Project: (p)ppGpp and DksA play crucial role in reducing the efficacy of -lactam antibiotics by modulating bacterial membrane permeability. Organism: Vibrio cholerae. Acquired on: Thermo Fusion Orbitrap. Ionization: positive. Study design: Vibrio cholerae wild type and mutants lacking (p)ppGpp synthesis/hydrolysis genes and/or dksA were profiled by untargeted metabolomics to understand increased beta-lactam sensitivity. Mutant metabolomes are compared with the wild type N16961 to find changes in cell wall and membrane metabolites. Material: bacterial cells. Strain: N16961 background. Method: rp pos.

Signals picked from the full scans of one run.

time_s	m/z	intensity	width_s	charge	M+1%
478	141.066	5.7e3	23	-	-
480	293.100	1.6e4	12	-	-
480	443.286	1.3e4	7	-	-
480	459.281	9.6e3	9	-	-
480	387.090	8.6e3	7	-	-
481	329.157	1.5e4	11	-	-
481	195.102	6.9e3	25	-	-
481	237.112	6.2e3	16	-	-
481	392.288	5.2e3	12	-	-
483	347.204	4.5e4	11	-	-
483	325.222	2.0e4	9	-	-
483	175.133	9.2e3	357	-	-
483	318.144	5.6e3	18	-	-
483	171.063	4.5e3	16	-	-
485	141.091	3.4e4	7	-	-
485	358.270	1.8e4	11	-	-
485	167.070	6.0e3	11	-	-
485	181.050	5.9e3	23	-	-
487	149.096	3.2e4	9	-	-
487	165.076	2.7e4	7	-	-
487	316.176	2.1e4	7	-	-
487	337.105	1.7e4	7	-	-
487	135.081	1.7e4	11	-	-
487	288.253	1.6e4	12	-	-
487	383.101	1.6e4	7	-	-
487	181.084	1.2e4	41	-	-
487	158.012	5.3e3	21	-	-
489	167.105	3.9e4	9	-	-
489	255.196	6.1e3	28	-	-
490	241.204	3.6e4	11	-	-
490	441.307	2.7e4	11	-	-
490	183.102	1.6e4	55	-	-
490	151.975	6.5e3	91	-	-
490	226.159	6.3e3	12	-	-
490	241.180	5.6e3	23	-	-
490	200.201	5.5e3	9	-	-
492	164.105	1.7e4	21	-	-
492	205.083	1.5e4	12	-	-
492	227.164	5.1e3	21	-	-
492	163.073	5.0e3	20	-	-
